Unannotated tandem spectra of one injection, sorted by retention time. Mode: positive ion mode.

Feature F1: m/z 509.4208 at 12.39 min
strong (>30%): 509.422
medium (5-30%): 505.402 491.184 389.304 385.300 289.200 177.136 142.955 133.104
weak (<5%): 472.375 462.229 300.192 290.921 245.167 200.023 193.018 176.964 166.111

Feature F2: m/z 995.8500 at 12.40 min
strong (>30%): 995.851
medium (5-30%): 991.902
weak (<5%): 952.652 924.093 856.588 789.108 754.915 523.336 482.076 460.824 395.048 327.259 287.038 266.203 221.186 213.241 118.116 59.891

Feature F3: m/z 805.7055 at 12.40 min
strong (>30%): 805.705
medium (5-30%): 184.097
weak (<5%): 660.680 603.644 511.367 508.853 477.826 366.439 339.358 322.087 254.004 198.144 186.101 185.098 164.950 157.157 147.001 136.094

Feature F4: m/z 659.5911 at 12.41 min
strong (>30%): 659.592
weak (<5%): 656.538 582.122 520.571 469.812 444.261 382.945 366.073 323.194 301.185 291.834 276.924 264.308 221.085 170.028 135.131 133.990 93.082

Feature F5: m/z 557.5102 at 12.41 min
strong (>30%): 557.510
weak (<5%): 467.033 456.231 446.955 429.313 429.227 389.297 369.241 313.170 259.150 213.249 169.973 146.114 145.037 137.149 133.104 129.097 118.105

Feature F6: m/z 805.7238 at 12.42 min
strong (>30%): 805.724
medium (5-30%): 184.102
weak (<5%): 802.751 772.180 749.637 617.107 467.267 445.340 432.112 403.211 333.670 329.356 284.043 214.262 214.140 185.139 147.005 136.095

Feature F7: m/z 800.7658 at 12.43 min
strong (>30%): 184.101
medium (5-30%): 800.769 661.722 659.692 359.374 330.357 329.358 305.374 302.324 301.322 285.320 233.207 213.257 185.111 177.138 175.160 141.182 117.111

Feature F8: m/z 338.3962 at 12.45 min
strong (>30%): 338.394 321.365 303.352 177.193 156.164 149.156 139.134 135.138 121.120 114.110 111.134 111.097 109.118 107.102 100.091
medium (5-30%): 167.169 125.117 95.101

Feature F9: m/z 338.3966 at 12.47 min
strong (>30%): 338.395 321.366 303.353 191.209 163.174 149.157 142.145 135.138 128.127 125.115 121.119 111.098 109.119 107.102 100.091 97.116 97.080 95.101

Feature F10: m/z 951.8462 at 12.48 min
strong (>30%): 951.846
weak (<5%): 947.880 908.433 506.506 360.377 310.287 306.027 302.335 258.287 228.146 223.148 219.216 213.254 187.112 177.142 175.161 155.108 99.094

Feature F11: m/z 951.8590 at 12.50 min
strong (>30%): 951.859
weak (<5%): 947.995 942.583 843.818 826.092 786.307 714.882 513.346 465.387 414.858 401.109 382.106 251.238 221.184 204.122 201.124 184.107 99.137

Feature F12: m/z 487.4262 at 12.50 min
strong (>30%): 487.428
medium (5-30%): 485.468 469.438 425.837 400.330 392.308 391.296 351.314 349.247 334.258 333.241 300.212 296.147 253.955 203.150 201.070 151.117 117.112

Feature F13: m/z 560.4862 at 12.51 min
strong (>30%): 560.486
medium (5-30%): 558.539 557.532 505.420 478.363 422.321 389.316 377.269 333.245 331.228 289.209 222.184 218.195
weak (<5%): 500.448 405.175 353.992 264.310 111.137

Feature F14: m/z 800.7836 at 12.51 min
strong (>30%): 184.105
medium (5-30%): 798.720 660.715 659.709 548.982 416.726 302.329 301.325 285.059 257.293 221.173 214.268 213.259 147.004 133.107 127.167 117.116 109.085

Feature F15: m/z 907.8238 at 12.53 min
strong (>30%): 907.825
medium (5-30%): 306.033 283.065
weak (<5%): 782.714 777.068 674.746 652.389 627.647 527.298 504.428 461.159 341.366 265.209 264.317 184.103 183.071 171.110 136.097

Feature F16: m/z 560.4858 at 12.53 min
strong (>30%): 560.485
medium (5-30%): 557.534 333.247
weak (<5%): 552.480 535.455 457.387 436.233 421.316 398.331 378.288 377.277 365.119 307.317 251.080 243.130 221.230 207.111 166.117

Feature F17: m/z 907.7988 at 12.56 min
strong (>30%): 907.800
weak (<5%): 885.498 808.700 605.628 552.582 520.573 462.471 306.024 283.056 264.299 203.085 195.103 184.099 157.107 152.075 149.138 130.086 117.108

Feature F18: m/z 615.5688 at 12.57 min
strong (>30%): 615.569
weak (<5%): 612.843 612.519 612.000 547.677 516.951 499.269 495.187 427.221 424.895 397.281 303.145 281.178 215.992 185.035 177.140 173.132 137.151

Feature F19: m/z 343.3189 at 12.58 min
strong (>30%): 264.295 184.091
medium (5-30%): 272.185 265.298 264.329 256.283 247.193 225.155 217.898 216.901 185.098 173.024 166.087 133.944 125.010 104.117 98.991 95.093

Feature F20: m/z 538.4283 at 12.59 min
strong (>30%): 538.429
medium (5-30%): 505.380 378.258 377.246 314.237 289.197 184.090
weak (<5%): 535.379 478.370 433.283 389.802 389.275 371.268 355.262 345.217 341.251 256.042 119.095

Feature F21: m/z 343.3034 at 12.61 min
strong (>30%): 264.282 184.082
medium (5-30%): 265.323 265.282 264.326 256.278 240.246 235.195 185.084 175.999 174.967 154.809 149.146 142.175 135.123 125.007 96.083 81.079

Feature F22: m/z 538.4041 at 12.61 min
strong (>30%): 538.403
medium (5-30%): 536.358 385.269 378.242 184.084
weak (<5%): 505.451 497.971 445.815 387.022 345.212 333.199 322.022 285.284 259.168 201.136 177.119 169.201 133.090

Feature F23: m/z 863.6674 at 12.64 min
strong (>30%): 863.665
medium (5-30%): 725.581 666.502
weak (<5%): 726.582 679.590 668.510 604.549 603.550 543.510 542.501 520.518 395.259 284.300 264.274 184.114 184.079 117.093 109.104

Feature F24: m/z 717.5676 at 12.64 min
strong (>30%): 717.568 184.078
medium (5-30%): 539.535 538.531 300.299 282.289 264.278 256.274
weak (<5%): 666.498 579.545 556.544 543.504 542.499 340.296 318.308 301.305 239.242 185.081

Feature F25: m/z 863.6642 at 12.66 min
strong (>30%): 863.664
weak (<5%): 726.577 725.576 666.502 604.547 603.538 548.058 543.511 540.541 522.540 459.127 329.310 301.288 284.306 283.029 266.317 264.280 184.078

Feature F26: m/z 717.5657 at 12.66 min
strong (>30%): 717.566
medium (5-30%): 184.078
weak (<5%): 666.493 557.544 556.547 543.515 542.501 539.534 538.531 409.088 339.299 319.920 318.307 282.284 281.305 264.276 197.240 185.083

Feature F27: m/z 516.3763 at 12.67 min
strong (>30%): 516.376
medium (5-30%): 442.925 389.268 382.828 370.751 351.246 333.246 333.193 293.166 275.217 273.933 268.134 252.163 227.039 184.080 178.039 148.996 129.975

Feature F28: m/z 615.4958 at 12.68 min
strong (>30%): 615.496
medium (5-30%): 612.432
weak (<5%): 611.921 605.568 534.357 468.687 398.273 372.759 362.265 350.155 343.333 329.241 299.070 295.106 282.824 198.006 186.079 175.139

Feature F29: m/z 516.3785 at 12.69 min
strong (>30%): 516.377
medium (5-30%): 506.350 505.360 469.367 448.316 398.437 389.224 342.245 333.199 293.163 273.175 245.152 203.073 185.075 184.080 177.120 133.086 111.119

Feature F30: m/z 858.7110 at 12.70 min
strong (>30%): 301.282 283.024 213.230 197.228 184.078 175.138 170.203 169.199 127.152 117.095
medium (5-30%): 676.664 675.649 666.543 602.536 542.490 359.332 330.315 131.116

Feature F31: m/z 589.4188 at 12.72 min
strong (>30%): 589.418
medium (5-30%): 563.377 450.710 443.293 427.302 399.273 385.270 377.224 363.757 360.002 333.186 301.195 290.176 268.076 264.327 229.102 196.953 133.090

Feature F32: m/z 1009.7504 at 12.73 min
strong (>30%): 1009.750
medium (5-30%): 998.527 726.559 703.572 610.802 470.215 457.964 406.919 257.258 245.142 186.077 184.071 135.109 104.108
weak (<5%): 219.213 147.029 134.089 102.092

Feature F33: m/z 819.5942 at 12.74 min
strong (>30%): 819.594 184.068
medium (5-30%): 633.560 186.072 185.073
weak (<5%): 816.600 782.022 745.221 679.962 634.573 632.532 630.494 233.197 161.132 149.049 146.977 124.997 117.086

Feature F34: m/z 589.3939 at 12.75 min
strong (>30%): 589.397
medium (5-30%): 563.352 557.981 457.303 451.553 418.150 377.212 339.188 331.012 308.209 294.139 289.160 231.086 229.165 214.038 203.066 132.990 117.086

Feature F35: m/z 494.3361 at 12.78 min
strong (>30%): 494.335
medium (5-30%): 491.291 439.832 413.274 345.185 301.145 277.778 261.962 254.919 252.968 242.058 223.020 222.047 205.047 197.221 186.013 185.030 179.915

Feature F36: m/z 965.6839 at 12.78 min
strong (>30%): 965.685
weak (<5%): 963.318 900.576 762.499 668.504 641.381 605.531 566.172 481.534 403.921 389.189 352.148 305.966 303.259 203.169 197.230 184.068 133.094

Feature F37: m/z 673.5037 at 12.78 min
strong (>30%): 673.505
weak (<5%): 671.506 670.952 658.708 630.874 588.012 438.279 394.299 393.292 389.757 377.316 364.918 348.858 254.088 213.919 207.782 169.019 167.029

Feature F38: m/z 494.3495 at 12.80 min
strong (>30%): 494.355
medium (5-30%): 492.296 491.300 483.358 382.020 365.060 296.957 291.042 268.941 247.950 240.945 239.079 234.936 205.881 184.072 174.913 159.141 140.977

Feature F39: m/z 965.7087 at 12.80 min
strong (>30%): 965.708
weak (<5%): 961.756 825.177 720.967 650.795 567.388 493.338 403.939 384.028 369.357 327.957 322.012 285.998 204.090 176.103 170.203 141.164 131.114

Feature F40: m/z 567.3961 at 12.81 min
strong (>30%): 567.397
medium (5-30%): 563.364 513.190 487.334 473.342 448.296 427.299 403.092 377.215 333.876 333.181 329.305 293.111 286.203 281.938 197.229 188.018 156.045

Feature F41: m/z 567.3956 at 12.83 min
strong (>30%): 567.397
medium (5-30%): 530.389 427.307 408.976 395.194 375.190 357.030 337.040 324.847 314.174 291.096 286.960 284.977 177.112 175.131 158.961 158.913 119.085

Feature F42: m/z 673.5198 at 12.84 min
strong (>30%): 673.517
medium (5-30%): 616.568 583.346 547.327 536.619 446.921 403.300 402.223 391.268 390.749 345.120 305.101 269.988 264.270 250.184 202.029 181.127 162.902

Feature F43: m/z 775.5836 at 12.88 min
strong (>30%): 775.582
medium (5-30%): 633.574 339.290 184.072
weak (<5%): 605.545 592.541 591.533 559.727 387.284 340.287 337.267 336.163 245.230 186.081 185.076 152.916 149.130 91.058

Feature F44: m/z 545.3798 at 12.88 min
strong (>30%): 545.380
medium (5-30%): 542.207 390.264 389.353 339.319 333.186 296.327 273.178 184.072
weak (<5%): 443.306 415.255 300.771 295.155 293.150 209.084 194.158 190.026 157.026

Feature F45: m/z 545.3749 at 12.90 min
strong (>30%): 545.374
medium (5-30%): 505.327 447.280 388.766 382.257 333.183 230.931 184.068 158.966
weak (<5%): 506.323 343.189 290.180 274.988 221.129 178.113 161.111 158.040 133.083

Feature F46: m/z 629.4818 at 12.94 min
strong (>30%): 629.479
medium (5-30%): 627.695 614.316 603.217 577.458 572.233 524.029 493.946 377.210 364.874 284.159 279.697 184.073 174.993 157.081 149.130 105.887 98.101

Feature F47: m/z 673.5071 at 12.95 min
strong (>30%): 673.506
weak (<5%): 670.856 656.790 458.304 457.241 457.173 369.334 308.234 282.272 277.219 265.151 240.833 217.194 205.002 184.066 179.061 173.116 123.107

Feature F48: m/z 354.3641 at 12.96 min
strong (>30%): 354.366 284.289 184.069
medium (5-30%): 295.171 285.293 264.264 197.122 186.073 185.074 166.062 148.087 142.990 124.997 121.097 102.092 98.982 96.080 95.087

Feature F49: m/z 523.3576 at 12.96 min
strong (>30%): 523.358
medium (5-30%): 521.425 501.325 501.164 393.764 390.258 340.025 313.184 289.152 245.999 243.065 199.024 188.956 181.021 180.001 112.996 109.023 104.995

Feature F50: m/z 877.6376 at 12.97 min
strong (>30%): 877.640
medium (5-30%): 184.067
weak (<5%): 874.449 810.556 774.156 729.453 607.375 558.505 427.105 330.298 313.266 297.127 284.808 282.009 235.151 232.946 146.975 121.104

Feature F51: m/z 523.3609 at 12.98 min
strong (>30%): 523.360
medium (5-30%): 481.270 471.315 452.156 411.812 399.803 347.188 345.172 290.159 289.155 240.916 215.108 206.054 204.053 201.023 190.909 184.072 115.078

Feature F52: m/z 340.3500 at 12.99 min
strong (>30%): 340.349
medium (5-30%): 338.340 309.881 306.207 296.145 201.161 197.991 175.146 170.153 153.101 140.070 116.104 113.961 111.077 102.087 101.019 97.065 95.079

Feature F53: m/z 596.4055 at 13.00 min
strong (>30%): 596.403
medium (5-30%): 505.344 429.298 377.204 338.842 321.249 313.196 293.143 257.189 254.027 228.003 196.069 159.098 156.959 142.937 134.032 89.061 89.040

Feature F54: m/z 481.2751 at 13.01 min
strong (>30%): 481.276
medium (5-30%): 478.025 443.291 421.371 413.343 411.329 284.935 263.888 260.990 223.096 215.978 215.032 198.896 163.006 162.106 155.011 124.998 72.946

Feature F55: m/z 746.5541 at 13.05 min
strong (>30%): 605.538 184.070
medium (5-30%): 607.542 606.663 606.541 603.524 603.484 575.500 341.311 339.283 282.278 265.254 193.965 124.998
weak (<5%): 743.005 361.270 185.078 152.043

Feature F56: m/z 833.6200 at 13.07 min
strong (>30%): 833.623 184.073
medium (5-30%): 651.520 647.583 576.522 575.500 283.012 255.735 207.999 164.918 137.129
weak (<5%): 689.646 463.193 327.233 279.955 276.970 267.265 201.163

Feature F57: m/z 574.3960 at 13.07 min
strong (>30%): 574.395
medium (5-30%): 563.386 443.292 427.297 416.274 415.258 342.720 339.973 337.266 334.195 333.184 319.143 297.095 278.892 220.941 169.198 154.129 133.084

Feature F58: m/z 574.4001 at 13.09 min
strong (>30%): 574.399
medium (5-30%): 554.423 543.391 541.456 532.378 471.342 469.342 430.287 420.306 412.720 389.250 333.184 332.201 295.157 175.004 135.115 115.964 107.083

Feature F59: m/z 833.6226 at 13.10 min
strong (>30%): 833.623 184.070
medium (5-30%): 748.485 677.477 651.530 605.395 577.510 512.749 385.275 383.230 361.267 347.236 280.262 265.251 225.121 207.992 186.076 123.115

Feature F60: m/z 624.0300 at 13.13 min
strong (>30%): 622.026
medium (5-30%): 540.003 477.987
weak (<5%): 624.030 558.014 541.004 475.990 455.984 415.972 413.974 393.971 373.958 351.957 349.958 333.945 331.953 269.936

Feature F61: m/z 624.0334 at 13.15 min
strong (>30%): 622.028
medium (5-30%): 558.013 540.005 477.988
weak (<5%): 624.031 541.005 475.992 457.981 455.988 415.968 413.976 393.970 351.960 331.953 311.944 290.928 289.940 287.945

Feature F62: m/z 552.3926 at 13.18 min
strong (>30%): 552.394 142.939
medium (5-30%): 550.620 550.276 511.279 509.306 457.307 441.303 377.215 371.105 342.857 300.295 295.188 279.930 275.033 175.148 165.028 130.939

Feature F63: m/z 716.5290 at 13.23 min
strong (>30%): 576.512 575.507 184.075
medium (5-30%): 577.512 556.542 338.287 313.268 307.289 306.281 280.267 264.268 263.234 185.077 137.134 125.002
weak (<5%): 313.142 265.256 155.018

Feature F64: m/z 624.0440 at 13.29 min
strong (>30%): 622.040
medium (5-30%): 558.026 540.015 477.996
weak (<5%): 624.039 541.016 478.996 476.001 455.996 415.978 413.982 393.977 351.966 331.959 329.965 291.943 289.947 125.993

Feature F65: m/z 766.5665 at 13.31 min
strong (>30%): 626.542 625.538 184.078
medium (5-30%): 727.495 627.542 577.546 340.300 339.303 330.291 247.254 167.997 164.014 149.134 135.122 120.969 119.091 111.125 93.072

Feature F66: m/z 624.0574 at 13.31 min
strong (>30%): 622.054
medium (5-30%): 540.027 478.007
weak (<5%): 624.059 558.038 541.027 476.014 456.008 415.991 413.991 393.985 351.972 331.967 289.955 287.954

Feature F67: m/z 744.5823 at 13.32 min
strong (>30%): 385.289 184.081
medium (5-30%): 703.498 603.551 602.542 601.543 600.523 364.281 279.278 266.294 164.013 161.100
weak (<5%): 607.524 273.207 264.286 185.083 133.102 95.088

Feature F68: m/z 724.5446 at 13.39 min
strong (>30%): 361.281
medium (5-30%): 583.523 438.312 364.271 362.285 330.287 279.274 269.231 266.290 203.184 175.151 175.118 147.120 133.104 129.057 121.104 119.088 105.074

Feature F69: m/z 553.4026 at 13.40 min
strong (>30%): 553.404 313.188
medium (5-30%): 551.370 366.190 354.269 315.192 314.188 312.178 300.288 263.241 263.203 243.147 236.248 235.219 221.162 167.045 158.970 152.972

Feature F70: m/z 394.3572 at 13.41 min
strong (>30%): 394.357
medium (5-30%): 134.100
weak (<5%): 324.271 323.268 322.261 282.227 135.103

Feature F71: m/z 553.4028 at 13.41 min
strong (>30%): 553.405 313.188
medium (5-30%): 551.367 315.188 314.191 313.234 263.202 195.193 143.094
weak (<5%): 551.527 498.242 354.337 328.308 312.179 311.302 301.309 271.340 125.137

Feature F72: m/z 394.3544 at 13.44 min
strong (>30%): 394.354
medium (5-30%): 134.099
weak (<5%): 324.270 323.265 322.257 135.102

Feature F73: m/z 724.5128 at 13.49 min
strong (>30%): 364.253 361.267
medium (5-30%): 583.495 438.289 363.274 362.269 330.270 279.262 269.222 266.280 203.175 163.143 147.113 133.099 131.082 121.097 119.083 105.066

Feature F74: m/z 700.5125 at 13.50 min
strong (>30%): 338.270 337.266
medium (5-30%): 559.498 365.256 364.253 306.273 279.264 266.279 263.233 184.068 135.114
weak (<5%): 560.506 339.277 311.251 267.279 155.007 147.116 95.084

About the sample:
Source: Homo sapiens
Mass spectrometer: maXis
Preparation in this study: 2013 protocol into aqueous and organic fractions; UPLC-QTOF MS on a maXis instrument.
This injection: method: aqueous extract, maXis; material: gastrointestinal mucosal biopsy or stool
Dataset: Human dataset
Keywords: Human, Gastrointestinal tract
Accession: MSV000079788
